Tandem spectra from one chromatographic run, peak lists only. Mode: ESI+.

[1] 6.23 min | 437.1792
{"mz_array": [217.0847, 245.1158, 257.1164, 271.1324, 285.1113, 285.1469, 299.1288, 303.1205, 313.1097, 313.1447, 317.1404, 327.1246, 327.1608, 331.1166, 331.1540, 341.1403, 345.1365, 345.1714, 359.1523, 363.1410, 373.1675, 377.1606, 387.1443, 391.1818, 393.1492, 405.1539, 419.1671, 437.1838],
 "intensity_array": [4, 4, 5, 5, 4, 5, 8, 4, 5, 6, 6, 7, 4, 4, 5, 8, 5, 4, 9, 4, 4, 7, 5, 5, 4, 9, 8, 100]}

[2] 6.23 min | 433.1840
{"mz_array": [267.1380, 271.1303, 281.1187, 281.1523, 295.1320, 299.1272, 309.1467, 313.1423, 323.1265, 327.1220, 327.1583, 337.1422, 341.1375, 341.1735, 355.1169, 355.1536, 355.1900, 359.1492, 369.1681, 373.1303, 373.1623, 383.1504, 387.1791, 389.1517, 401.1165, 401.1624, 415.1722, 433.1900],
 "intensity_array": [3, 4, 4, 4, 5, 4, 5, 6, 4, 5, 7, 4, 6, 5, 4, 10, 3, 4, 5, 6, 8, 5, 6, 4, 4, 7, 9, 100]}

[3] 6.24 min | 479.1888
{"mz_array": [151.0755, 175.0759, 243.1025, 299.1296, 313.1452, 323.1288, 327.1256, 341.1418, 355.1181, 355.1574, 359.1519, 369.1351, 369.1724, 373.1647, 383.1501, 387.1465, 391.1737, 401.1632, 415.1834, 417.1928, 419.1809, 433.1944, 435.1624, 435.2080, 443.2135, 447.1693, 461.1804, 479.1960],
 "intensity_array": [2, 2, 2, 2, 3, 2, 3, 4, 2, 4, 4, 3, 2, 3, 5, 3, 2, 3, 3, 2, 2, 2, 3, 4, 2, 7, 5, 100]}

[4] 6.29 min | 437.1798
{"mz_array": [243.1000, 245.1163, 257.1162, 269.1146, 271.1320, 281.1180, 285.1116, 285.1451, 299.1273, 303.1226, 313.1433, 317.1389, 327.1229, 331.1194, 331.1491, 341.1343, 345.1344, 359.1470, 363.1445, 373.1650, 377.1178, 377.1605, 387.1375, 391.1781, 393.1469, 405.1552, 419.1667, 437.1832],
 "intensity_array": [4, 4, 5, 4, 5, 4, 5, 4, 9, 4, 7, 5, 7, 5, 6, 4, 9, 11, 4, 4, 5, 8, 5, 4, 4, 7, 7, 100]}

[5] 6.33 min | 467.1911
{"mz_array": [161.0953, 177.0905, 179.1052, 193.0860, 209.0956, 217.0851, 227.1073, 241.1223, 277.1063, 283.1326, 329.1390, 339.1243, 343.1581, 347.1508, 357.1345, 371.1516, 375.1476, 389.1602, 393.1682, 405.1920, 407.1395, 417.1640, 421.1996, 423.1639, 435.1243, 435.1685, 449.1797, 449.2300],
 "intensity_array": [40, 32, 31, 35, 38, 31, 39, 35, 31, 37, 48, 39, 30, 33, 51, 47, 33, 68, 33, 34, 41, 43, 33, 35, 43, 100, 63, 32]}

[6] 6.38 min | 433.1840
{"mz_array": [253.1223, 269.1157, 281.1179, 295.1339, 299.1284, 309.1497, 313.1445, 323.1292, 327.1237, 327.1602, 337.1450, 341.1029, 341.1403, 341.1758, 345.1708, 355.1557, 359.1516, 369.1710, 369.2078, 373.1265, 373.1640, 383.1513, 387.1790, 401.1129, 401.1591, 415.1714, 415.2222, 433.1888],
 "intensity_array": [4, 4, 4, 6, 4, 7, 7, 5, 4, 7, 5, 4, 6, 5, 4, 10, 5, 5, 4, 5, 8, 5, 5, 4, 7, 8, 5, 100]}

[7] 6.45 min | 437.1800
{"mz_array": [215.1064, 243.1005, 257.1167, 271.0966, 271.1323, 281.1177, 285.1106, 287.1264, 299.1284, 313.1452, 317.1393, 327.1236, 327.1591, 331.1550, 341.1397, 341.1761, 345.1352, 359.1501, 359.1871, 363.1416, 373.1631, 377.1611, 387.1399, 391.1762, 393.1463, 405.1527, 419.1660, 437.1820],
 "intensity_array": [3, 4, 4, 4, 4, 5, 5, 3, 7, 4, 7, 5, 4, 4, 5, 4, 6, 11, 4, 4, 4, 7, 4, 4, 3, 10, 6, 100]}

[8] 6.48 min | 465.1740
{"mz_array": [327.1248, 359.1505, 403.1751, 405.1513, 421.1853, 433.1445, 433.1934, 447.2118, 465.1692],
 "intensity_array": [3, 3, 2, 3, 4, 5, 3, 3, 100]}

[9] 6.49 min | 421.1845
{"mz_array": [241.0856, 255.1389, 269.1182, 283.1317, 287.1282, 297.1485, 301.1075, 301.1434, 311.1279, 315.1235, 315.1598, 325.1443, 329.1396, 333.1346, 343.1180, 343.1549, 347.1509, 357.1707, 361.1288, 361.1665, 371.1464, 375.1824, 377.1575, 385.1656, 389.1184, 389.1658, 403.1752, 421.1894],
 "intensity_array": [5, 5, 6, 8, 5, 6, 7, 8, 8, 5, 8, 10, 9, 5, 5, 12, 7, 7, 7, 10, 7, 6, 6, 5, 6, 10, 9, 100]}

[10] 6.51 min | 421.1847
{"mz_array": [255.1382, 269.1157, 283.0976, 283.1318, 287.1280, 297.1161, 297.1493, 301.1084, 301.1446, 311.1292, 315.1242, 315.1606, 325.1445, 329.1029, 329.1402, 343.1192, 343.1557, 347.1521, 357.1736, 361.1296, 361.1677, 371.1516, 375.1782, 385.1657, 389.1180, 389.1676, 403.1745, 421.1907],
 "intensity_array": [6, 7, 5, 8, 7, 6, 7, 6, 10, 9, 7, 8, 10, 5, 8, 6, 16, 7, 7, 7, 13, 8, 6, 6, 6, 11, 10, 100]}

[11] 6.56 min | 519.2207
{"mz_array": [137.0950, 139.0740, 163.0741, 165.0902, 167.0685, 179.1059, 189.0887, 203.1051, 205.0845, 207.1006, 251.0896, 295.1317, 325.1441, 335.1624, 343.1162, 353.1388, 367.1530, 381.1683, 399.1791, 413.1605, 445.1834, 459.2026, 469.1871, 475.1886, 487.1584, 487.2022, 501.1880, 501.2122],
 "intensity_array": [51, 54, 54, 54, 59, 49, 47, 67, 49, 56, 51, 50, 52, 60, 49, 52, 65, 52, 65, 60, 70, 66, 49, 98, 88, 93, 94, 100]}

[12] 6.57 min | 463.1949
{"mz_array": [243.1022, 307.1344, 311.1297, 325.1453, 339.1612, 343.1568, 353.1395, 357.1353, 357.1740, 367.1555, 371.1452, 385.1646, 389.1617, 403.1747, 417.1957, 419.1700, 419.2130, 431.1721, 445.1829],
 "intensity_array": [39, 39, 44, 61, 54, 46, 39, 37, 40, 52, 57, 61, 40, 58, 41, 45, 53, 100, 92]}

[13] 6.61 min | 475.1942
{"mz_array": [175.0745, 217.0850, 241.1213, 323.1274, 323.1649, 325.1444, 327.1598, 337.1443, 337.1792, 339.1605, 341.1746, 351.1561, 355.1534, 365.1753, 369.1700, 379.1538, 383.1494, 387.1838, 397.1629, 401.1607, 413.1931, 415.1742, 431.1680, 431.2128, 443.1733, 457.1744, 457.2328, 475.1987],
 "intensity_array": [2, 2, 2, 2, 2, 2, 2, 2, 2, 2, 2, 3, 2, 2, 3, 2, 2, 2, 4, 3, 2, 5, 3, 3, 5, 4, 4, 100]}

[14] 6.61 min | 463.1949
{"mz_array": [177.0914, 283.1329, 293.1538, 299.1279, 301.1453, 311.1296, 315.1601, 325.1090, 325.1454, 329.1392, 339.1237, 339.1610, 343.1553, 353.1402, 357.1345, 357.1711, 367.1552, 371.1509, 375.1466, 385.1642, 399.1846, 403.1752, 417.1895, 419.1616, 419.2135, 431.1345, 431.1743, 445.1826],
 "intensity_array": [40, 55, 38, 47, 38, 53, 40, 41, 89, 42, 41, 76, 81, 59, 49, 80, 66, 88, 37, 71, 45, 69, 55, 80, 61, 50, 100, 84]}

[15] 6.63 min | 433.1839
{"mz_array": [267.1379, 281.1176, 295.1330, 299.1283, 309.1488, 313.1440, 323.1242, 323.1652, 327.1237, 327.1604, 337.1445, 337.1812, 341.1396, 341.1750, 355.1549, 355.1909, 359.1501, 369.1712, 373.1277, 373.1662, 383.1500, 387.1792, 389.1537, 389.1969, 401.1620, 415.1703, 415.2217, 433.1868],
 "intensity_array": [4, 4, 5, 4, 5, 7, 4, 3, 4, 7, 4, 3, 7, 5, 10, 4, 4, 5, 4, 9, 5, 5, 5, 4, 7, 8, 5, 100]}

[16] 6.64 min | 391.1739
{"mz_array": [149.0227, 229.1222, 239.1064, 243.1373, 253.1224, 257.1160, 267.1373, 271.0952, 271.1319, 285.1136, 285.1488, 289.1430, 295.1335, 299.1288, 303.1610, 313.1086, 313.1448, 317.1400, 327.1606, 331.1206, 331.1563, 341.1397, 345.1715, 355.1929, 359.1517, 373.1660, 373.2046, 391.1762],
 "intensity_array": [6, 4, 4, 4, 4, 4, 4, 4, 7, 4, 8, 4, 5, 8, 4, 4, 10, 5, 6, 5, 12, 4, 8, 4, 9, 9, 6, 100]}

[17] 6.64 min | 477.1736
{"mz_array": [179.1056, 283.1321, 307.1330, 311.1295, 325.1443, 329.1388, 339.1227, 339.1605, 353.1385, 353.1758, 357.1347, 357.1715, 367.1542, 371.1470, 371.1848, 381.1698, 385.1648, 399.1449, 399.1848, 401.1585, 403.1774, 417.1471, 417.1929, 433.1795, 445.1412, 445.1978, 459.1634, 459.2060],
 "intensity_array": [41, 46, 44, 54, 41, 47, 63, 79, 51, 58, 39, 45, 54, 53, 58, 47, 59, 46, 72, 44, 46, 64, 45, 76, 100, 59, 47, 80]}

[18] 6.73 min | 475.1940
{"mz_array": [177.0890, 203.1051, 309.1465, 311.1259, 323.1247, 323.1639, 327.1576, 337.1416, 339.1570, 341.1371, 351.1570, 355.1526, 369.1681, 383.1430, 383.1838, 397.1620, 397.2007, 411.1808, 413.1928, 415.1729, 429.1901, 431.1665, 431.2102, 443.1297, 443.1727, 457.1778, 457.2281, 475.1985],
 "intensity_array": [2, 2, 2, 2, 2, 2, 3, 3, 2, 3, 2, 4, 3, 3, 2, 3, 3, 2, 3, 4, 3, 3, 3, 2, 6, 6, 2, 100]}

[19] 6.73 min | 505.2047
{"mz_array": [149.0959, 167.0710, 173.0966, 179.1068, 243.1384, 253.1228, 293.1164, 299.1271, 301.1436, 311.1276, 323.1646, 325.1454, 335.1646, 349.1436, 353.1381, 353.1777, 367.1549, 381.1716, 413.1985, 443.2053, 445.1880, 459.2018, 461.1756, 461.2242, 473.1851, 487.1922, 487.2416, 505.2102],
 "intensity_array": [2, 2, 2, 2, 2, 2, 2, 2, 2, 2, 3, 3, 2, 2, 2, 2, 3, 2, 2, 2, 4, 2, 2, 5, 6, 5, 3, 100]}

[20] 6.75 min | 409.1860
{"mz_array": [229.1224, 233.1151, 243.1005, 245.1148, 247.0948, 257.1158, 267.1008, 271.0963, 271.1313, 285.1473, 289.1052, 289.1411, 299.1283, 303.1210, 303.1572, 313.1447, 317.1400, 331.1198, 331.1559, 335.1465, 345.1332, 349.1318, 349.1729, 359.1506, 363.1939, 377.1169, 377.1578, 391.1783],
 "intensity_array": [33, 34, 33, 35, 34, 49, 33, 37, 64, 45, 49, 57, 64, 43, 53, 62, 81, 47, 100, 35, 36, 47, 68, 57, 41, 34, 55, 51]}

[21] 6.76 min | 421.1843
{"mz_array": [241.1210, 255.1371, 269.1163, 273.1088, 283.1328, 287.1266, 297.1483, 301.1072, 301.1429, 311.1273, 311.1637, 315.1236, 315.1587, 325.1432, 329.1023, 329.1385, 329.1750, 343.1544, 357.1341, 357.1703, 361.1282, 361.1673, 371.1491, 375.1817, 377.1557, 389.1584, 403.1756, 421.1884],
 "intensity_array": [6, 6, 6, 5, 9, 5, 7, 6, 9, 8, 5, 5, 8, 8, 5, 9, 6, 14, 5, 7, 7, 11, 7, 8, 5, 12, 11, 100]}

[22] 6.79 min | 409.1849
{"mz_array": [215.1067, 229.1219, 231.1012, 243.1010, 243.1362, 247.0957, 257.1156, 261.1478, 271.0946, 271.1320, 285.1121, 285.1453, 289.1413, 299.1270, 303.1234, 303.1580, 313.1429, 317.1017, 317.1383, 331.1537, 335.1483, 345.1699, 349.1267, 349.1691, 359.1460, 363.1873, 377.1597, 391.1755],
 "intensity_array": [46, 43, 43, 46, 50, 40, 49, 40, 47, 76, 60, 54, 61, 85, 44, 55, 78, 39, 78, 100, 43, 41, 57, 48, 70, 46, 87, 70]}

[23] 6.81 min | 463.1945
{"mz_array": [189.0895, 269.1158, 297.1475, 311.1262, 325.1432, 339.1207, 339.1581, 343.1549, 353.1362, 357.1315, 357.1653, 367.1529, 367.1905, 371.1516, 375.1415, 385.1642, 385.2007, 389.1576, 399.1811, 403.1780, 417.1902, 419.1668, 419.2016, 431.1295, 431.1708, 445.1860, 445.2226, 463.2012],
 "intensity_array": [2, 3, 3, 3, 4, 3, 3, 4, 4, 3, 3, 4, 3, 3, 2, 3, 2, 3, 3, 5, 3, 3, 2, 3, 5, 3, 2, 100]}

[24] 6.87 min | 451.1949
{"mz_array": [191.1075, 217.1212, 229.1219, 257.1141, 261.1092, 271.1331, 285.1104, 285.1487, 299.1263, 313.1432, 323.1262, 327.1225, 327.1583, 331.1533, 341.1376, 345.1692, 355.1555, 359.1123, 359.1489, 373.1649, 377.1625, 391.1781, 401.1604, 405.1971, 407.1609, 419.1313, 419.1741, 433.1896],
 "intensity_array": [39, 39, 38, 47, 40, 45, 40, 54, 69, 76, 41, 41, 60, 66, 70, 51, 52, 40, 67, 100, 39, 66, 47, 41, 50, 52, 68, 66]}

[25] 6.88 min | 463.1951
{"mz_array": [179.0701, 269.1175, 311.1287, 325.1447, 325.1807, 329.1400, 339.1222, 339.1568, 343.1185, 343.1551, 353.1404, 357.1710, 367.1545, 371.1504, 385.1662, 389.1570, 399.1819, 401.1970, 403.1761, 413.1622, 417.1896, 419.2106, 427.2148, 431.1325, 431.1723, 445.1788, 445.2348, 463.2015],
 "intensity_array": [2, 3, 3, 4, 2, 3, 3, 3, 3, 3, 4, 3, 3, 4, 5, 3, 2, 2, 3, 2, 3, 3, 2, 2, 5, 5, 4, 100]}

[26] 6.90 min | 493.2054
{"mz_array": [109.0640, 153.0536, 177.0904, 205.0854, 257.1150, 267.1356, 279.1369, 299.1273, 313.1067, 323.1240, 327.1592, 329.1375, 341.1374, 351.1577, 355.1545, 369.2066, 383.1489, 397.1641, 401.1610, 415.1745, 417.1538, 433.1856, 447.2092, 449.1775, 449.2163, 461.1392, 461.1856, 475.1941],
 "intensity_array": [31, 27, 29, 30, 29, 35, 28, 34, 30, 29, 32, 35, 43, 32, 41, 27, 45, 27, 36, 44, 28, 38, 30, 49, 43, 42, 100, 77]}

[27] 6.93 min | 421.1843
{"mz_array": [241.1220, 255.1370, 257.1160, 269.1166, 283.1321, 287.1265, 297.1479, 301.1066, 301.1427, 311.1274, 315.1212, 315.1588, 325.1424, 329.1381, 329.1740, 343.1162, 343.1538, 343.1908, 347.1495, 357.1700, 361.1295, 361.1634, 371.1468, 375.1824, 389.1577, 403.1714, 403.2191, 421.1875],
 "intensity_array": [6, 5, 5, 7, 9, 5, 7, 5, 9, 9, 6, 7, 7, 12, 5, 5, 13, 5, 4, 5, 6, 9, 7, 6, 11, 8, 5, 100]}

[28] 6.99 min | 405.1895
{"mz_array": [257.1160, 267.1369, 271.1305, 281.1168, 281.1520, 285.1120, 285.1467, 295.1311, 299.1263, 299.1622, 309.1469, 313.1423, 313.1785, 317.1376, 327.1216, 327.1576, 331.1529, 341.1729, 345.1317, 345.1691, 355.1531, 359.1473, 359.1844, 361.1644, 373.1246, 373.1628, 387.1796, 405.1935],
 "intensity_array": [7, 10, 8, 7, 9, 9, 12, 7, 9, 11, 9, 12, 7, 8, 9, 19, 9, 9, 14, 18, 10, 7, 12, 7, 11, 15, 17, 100]}

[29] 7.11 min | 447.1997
{"mz_array": [267.1371, 283.1325, 295.1317, 309.1464, 313.1416, 323.1268, 323.1626, 327.1211, 327.1578, 337.1412, 341.1372, 341.1738, 351.1581, 355.1170, 355.1532, 359.1477, 369.1328, 369.1688, 373.1650, 383.1477, 383.1835, 387.1395, 387.1802, 403.1688, 415.1280, 415.1766, 429.1837, 429.2372],
 "intensity_array": [55, 45, 54, 65, 61, 46, 59, 63, 89, 56, 54, 84, 56, 51, 96, 54, 59, 100, 58, 48, 47, 66, 72, 99, 60, 86, 85, 47]}

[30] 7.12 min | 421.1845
{"mz_array": [229.1225, 241.1227, 245.1174, 255.1021, 255.1378, 257.1166, 269.1159, 283.1337, 287.1301, 297.1498, 301.1451, 311.1294, 311.1648, 315.1246, 315.1608, 325.1454, 329.1401, 343.1564, 343.1918, 347.1516, 357.1343, 357.1716, 361.1682, 371.1507, 375.1830, 389.1615, 403.1713, 421.1865],
 "intensity_array": [4, 4, 4, 5, 6, 5, 5, 7, 4, 5, 7, 8, 4, 5, 7, 7, 9, 11, 4, 5, 4, 4, 11, 6, 7, 14, 9, 100]}

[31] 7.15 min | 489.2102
{"mz_array": [123.0800, 269.1163, 299.1272, 309.1474, 323.1632, 351.1593, 365.1735, 369.1705, 379.1545, 393.1697, 397.1634, 411.1777, 427.2110, 429.1932, 439.1770, 443.2096, 445.1842, 445.2222, 457.1884, 471.1930, 471.2433],
 "intensity_array": [43, 42, 44, 51, 71, 66, 51, 47, 55, 57, 63, 62, 53, 61, 48, 51, 57, 52, 100, 82, 50]}

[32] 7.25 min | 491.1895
{"mz_array": [109.0645, 121.1009, 165.0906, 245.1177, 253.1232, 311.1290, 321.1479, 325.1437, 327.1594, 339.1607, 353.1399, 353.1766, 357.1718, 367.1554, 381.1703, 385.1673, 395.1870, 399.1447, 413.1996, 417.1969, 431.1726, 431.2109, 441.1939, 447.1953, 459.1580, 473.1822, 473.2237, 491.1826],
 "intensity_array": [2, 2, 2, 2, 2, 2, 2, 2, 2, 3, 2, 2, 2, 2, 2, 2, 2, 2, 2, 2, 2, 2, 2, 3, 6, 3, 2, 100]}

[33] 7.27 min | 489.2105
{"mz_array": [177.0898, 189.0900, 295.1325, 313.1424, 323.1629, 351.1572, 365.1744, 369.1695, 379.1504, 383.1826, 397.1583, 411.1763, 429.1919, 445.2268, 457.1854, 471.1946],
 "intensity_array": [47, 45, 46, 48, 56, 51, 70, 55, 66, 49, 65, 74, 48, 79, 88, 100]}

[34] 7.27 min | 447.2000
{"mz_array": [255.1375, 295.1326, 299.1274, 309.1484, 313.1456, 323.1647, 327.1237, 327.1594, 337.1445, 341.1411, 341.1747, 351.1588, 355.1183, 355.1548, 369.1328, 369.1707, 369.2068, 373.1635, 383.1857, 387.1407, 387.1812, 397.1658, 401.1966, 403.1681, 403.2116, 415.1378, 415.1770, 429.1869],
 "intensity_array": [38, 42, 53, 65, 43, 57, 48, 62, 61, 47, 59, 47, 41, 69, 46, 95, 41, 47, 44, 61, 84, 53, 43, 47, 40, 42, 100, 78]}

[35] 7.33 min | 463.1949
{"mz_array": [191.1068, 233.1176, 243.1021, 283.1338, 287.1280, 297.1491, 311.1286, 311.1654, 315.1613, 325.1447, 325.1815, 339.1605, 353.1762, 357.1690, 367.1554, 367.1923, 371.1504, 371.1886, 385.1630, 387.1807, 389.1571, 403.1756, 413.1605, 417.1932, 419.2105, 431.1692, 445.1812, 463.1995],
 "intensity_array": [2, 2, 2, 2, 2, 3, 3, 3, 2, 3, 2, 3, 2, 3, 3, 3, 3, 2, 4, 2, 3, 4, 2, 2, 4, 6, 4, 100]}

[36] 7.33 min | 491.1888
{"mz_array": [135.0801, 161.0957, 177.0892, 193.0851, 207.1010, 211.1115, 217.1209, 287.1275, 297.1489, 325.1434, 335.1270, 335.1644, 339.1589, 353.1365, 353.1692, 371.1468, 371.1874, 381.1353, 395.1832, 399.1823, 413.1565, 413.1975, 441.1929, 447.1949, 455.2058, 459.1573, 459.2069, 473.2188],
 "intensity_array": [35, 35, 35, 35, 35, 34, 40, 44, 37, 42, 34, 38, 46, 34, 53, 34, 45, 42, 54, 38, 35, 52, 40, 71, 49, 100, 42, 75]}

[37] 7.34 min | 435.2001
{"mz_array": [227.1067, 255.1017, 269.1172, 283.1319, 287.1266, 297.1159, 297.1463, 301.1451, 311.1306, 311.1615, 315.1252, 315.1549, 325.1454, 329.1404, 329.1768, 339.1616, 343.1187, 343.1559, 347.1486, 357.1720, 361.1677, 375.1395, 375.1830, 385.1664, 391.1693, 403.1290, 403.1764, 417.1874],
 "intensity_array": [50, 43, 52, 46, 49, 57, 71, 49, 43, 43, 60, 63, 73, 50, 70, 70, 54, 93, 40, 96, 65, 62, 93, 67, 52, 51, 100, 75]}

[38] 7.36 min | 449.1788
{"mz_array": [227.1051, 283.1317, 297.1084, 311.1263, 311.1626, 313.1461, 325.1420, 329.1375, 329.1742, 339.1215, 339.1584, 343.1530, 353.1744, 357.1317, 357.1696, 371.1479, 371.1849, 375.1795, 389.1573, 389.1984, 399.1831, 403.2181, 405.1891, 417.1487, 417.1985, 431.1586, 431.2132, 449.1736],
 "intensity_array": [3, 3, 4, 5, 4, 3, 4, 5, 3, 4, 3, 3, 5, 5, 5, 5, 5, 6, 5, 4, 4, 3, 3, 7, 3, 4, 4, 100]}

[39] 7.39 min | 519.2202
{"mz_array": [121.1001, 123.0797, 135.0428, 165.0895, 167.0689, 175.0740, 177.0890, 217.1210, 221.0789, 227.1060, 245.1152, 325.1427, 337.1410, 353.1726, 363.1574, 365.1735, 377.1375, 381.1677, 413.1952, 423.1779, 441.1910, 457.2184, 459.2039, 475.1939, 475.2330, 475.3664, 487.1995, 501.2077],
 "intensity_array": [5, 4, 4, 5, 4, 4, 4, 4, 4, 4, 4, 4, 4, 4, 5, 4, 4, 5, 5, 4, 5, 4, 5, 7, 7, 100, 10, 8]}

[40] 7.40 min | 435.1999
{"mz_array": [269.1156, 271.1316, 283.0944, 283.1320, 287.1261, 297.1115, 297.1466, 301.1422, 311.1267, 311.1626, 315.1218, 315.1576, 325.1416, 329.1421, 329.1673, 339.1574, 343.1173, 343.1531, 357.1324, 357.1691, 361.1653, 375.1403, 375.1835, 385.1613, 389.1991, 403.1277, 403.1759, 417.1897],
 "intensity_array": [39, 38, 40, 61, 42, 38, 61, 49, 35, 39, 35, 57, 48, 44, 45, 50, 40, 64, 43, 100, 50, 53, 53, 57, 38, 43, 76, 54]}

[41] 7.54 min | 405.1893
{"mz_array": [215.1057, 229.1219, 241.1226, 253.1224, 257.1164, 267.1369, 271.1326, 281.1518, 285.1102, 285.1472, 295.1335, 299.1289, 299.1644, 309.1494, 313.1075, 313.1442, 313.1808, 327.1601, 331.1555, 341.1751, 345.1346, 345.1712, 355.1547, 359.1875, 373.1655, 387.1778, 387.2211, 405.1918],
 "intensity_array": [4, 4, 5, 4, 5, 7, 6, 5, 6, 9, 5, 6, 9, 6, 6, 10, 4, 13, 7, 5, 7, 12, 9, 8, 12, 9, 4, 100]}

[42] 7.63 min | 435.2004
{"mz_array": [255.1376, 269.1167, 283.1331, 297.1121, 297.1478, 301.1428, 311.1282, 311.1640, 315.1229, 315.1589, 325.1446, 329.1392, 329.1750, 339.1595, 343.1168, 343.1543, 357.1706, 359.1816, 361.1663, 371.1868, 375.1427, 375.1798, 385.1654, 399.1800, 403.1261, 403.1755, 417.1897, 435.2067],
 "intensity_array": [5, 6, 6, 6, 8, 5, 4, 6, 7, 6, 8, 6, 6, 5, 5, 11, 11, 5, 7, 4, 7, 7, 5, 4, 4, 12, 8, 100]}

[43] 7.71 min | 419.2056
{"mz_array": [253.1224, 255.1383, 257.1175, 267.1392, 271.1327, 281.1179, 281.1533, 285.1480, 299.1273, 299.1634, 309.1486, 313.1430, 313.1792, 323.1637, 327.1227, 327.1595, 341.1383, 341.1750, 345.1700, 355.1540, 355.1913, 359.1504, 359.1826, 369.1705, 373.2032, 387.1386, 387.1805, 401.1955],
 "intensity_array": [36, 44, 35, 49, 37, 52, 49, 52, 63, 44, 41, 71, 62, 51, 44, 84, 49, 100, 48, 37, 45, 92, 86, 65, 54, 65, 77, 78]}

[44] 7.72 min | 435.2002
{"mz_array": [241.1219, 255.1375, 269.1524, 279.1381, 283.1312, 297.1111, 297.1471, 301.1063, 301.1422, 311.1301, 311.1574, 315.1206, 315.1583, 325.1418, 329.1377, 329.1732, 339.1569, 343.1533, 357.1691, 361.1661, 375.1395, 375.1808, 385.1643, 389.1974, 403.1263, 403.1748, 417.1888, 435.2034],
 "intensity_array": [4, 5, 4, 5, 6, 4, 9, 4, 6, 6, 6, 5, 9, 9, 5, 7, 6, 10, 10, 6, 6, 9, 6, 5, 5, 11, 8, 100]}

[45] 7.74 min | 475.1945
{"mz_array": [121.1005, 149.0951, 253.1215, 271.1332, 281.1536, 285.1477, 295.1326, 309.1493, 323.1284, 323.1652, 337.1794, 351.1231, 351.1941, 355.1537, 365.1756, 369.1698, 379.1914, 383.1851, 397.1649, 397.2017, 401.1608, 415.1746, 415.2160, 431.2031, 443.1595, 443.2159, 457.2237, 475.1894],
 "intensity_array": [2, 2, 2, 2, 2, 2, 2, 2, 3, 3, 3, 2, 2, 3, 3, 2, 3, 3, 2, 4, 2, 2, 3, 4, 5, 4, 4, 100]}

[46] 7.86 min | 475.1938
{"mz_array": [123.0803, 177.0909, 187.1121, 229.1231, 301.1453, 309.1481, 309.1863, 313.1443, 323.1286, 323.1646, 337.1796, 341.1385, 351.1598, 355.1566, 355.1903, 365.1766, 369.1715, 369.2090, 379.1930, 383.1503, 397.2039, 415.1757, 415.2135, 431.2068, 443.1630, 443.2139, 457.2291, 475.1888],
 "intensity_array": [2, 2, 2, 3, 2, 2, 2, 2, 2, 3, 3, 2, 3, 2, 2, 3, 3, 3, 3, 2, 4, 3, 2, 5, 5, 2, 4, 100]}

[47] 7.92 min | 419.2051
{"mz_array": [239.1071, 253.1232, 271.1304, 281.1169, 281.1552, 285.1107, 285.1467, 295.1355, 299.1289, 299.1651, 309.1496, 313.1445, 313.1812, 323.1650, 327.1253, 327.1562, 341.1390, 341.1760, 345.1710, 355.1552, 359.1531, 359.1851, 369.1715, 373.2027, 375.1757, 387.1405, 387.1795, 401.1945],
 "intensity_array": [36, 46, 37, 39, 46, 38, 36, 36, 47, 63, 51, 52, 56, 59, 71, 78, 46, 93, 40, 42, 72, 100, 64, 67, 40, 69, 83, 71]}

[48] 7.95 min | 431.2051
{"mz_array": [269.1156, 279.1371, 283.1688, 293.1541, 307.1699, 311.1291, 311.1643, 321.1482, 325.1477, 325.1737, 335.1641, 339.1599, 343.1907, 353.1759, 357.1711, 367.1912, 371.1485, 371.1871, 381.1714, 385.2006, 385.2395, 387.1776, 387.2090, 395.1849, 399.1419, 399.1808, 413.1942, 431.2115],
 "intensity_array": [4, 4, 4, 5, 4, 5, 6, 4, 6, 6, 4, 8, 4, 10, 7, 5, 6, 12, 4, 5, 4, 4, 4, 4, 5, 10, 10, 100]}

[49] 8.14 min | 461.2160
{"mz_array": [177.0905, 231.1004, 281.1528, 295.1685, 305.1514, 309.1473, 323.1264, 323.1643, 327.1597, 337.1788, 341.1382, 341.1752, 351.1595, 355.1541, 355.1904, 365.1750, 369.1669, 369.2057, 383.1849, 387.1805, 401.1962, 411.1791, 415.2124, 417.1834, 429.1486, 429.1909, 443.2055, 443.2433],
 "intensity_array": [34, 34, 37, 34, 35, 41, 43, 47, 36, 33, 52, 43, 50, 39, 46, 45, 48, 43, 86, 48, 53, 38, 36, 55, 34, 100, 35, 40]}

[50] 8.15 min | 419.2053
{"mz_array": [229.1230, 267.1376, 281.1167, 281.1537, 285.1107, 285.1495, 295.1696, 299.1300, 299.1642, 309.1495, 313.1445, 313.1808, 327.1239, 327.1607, 341.1394, 341.1765, 341.2119, 345.1718, 355.1930, 359.1496, 359.1878, 369.1687, 373.2010, 383.1859, 387.1417, 387.1783, 401.1947, 419.2112],
 "intensity_array": [4, 5, 6, 7, 5, 4, 6, 5, 7, 6, 8, 6, 8, 10, 6, 13, 4, 6, 5, 9, 12, 6, 6, 5, 8, 12, 7, 100]}

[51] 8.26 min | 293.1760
{"mz_array": [123.1158, 187.1101, 191.1059, 201.0896, 201.1267, 205.1208, 215.1054, 215.1420, 219.0996, 219.1363, 219.1737, 223.1106, 229.1200, 233.0796, 233.1136, 233.1526, 247.1680, 249.1251, 251.1077, 251.1441, 261.1107, 265.1221, 265.1590, 273.0330, 275.1631, 281.0380, 287.0471, 293.1750],
 "intensity_array": [2, 2, 1, 1, 1, 1, 2, 1, 2, 1, 2, 1, 1, 1, 3, 2, 7, 1, 2, 2, 2, 3, 2, 1, 100, 1, 2, 28]}

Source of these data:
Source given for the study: environmental samples
Mass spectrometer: Q Exactive
Sample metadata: material: deep seawater dissolved organic matter; setting: California Current Ecosystem, deep water (>500 m)
Dataset: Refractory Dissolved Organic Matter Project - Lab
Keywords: dissolved organic matter
MassIVE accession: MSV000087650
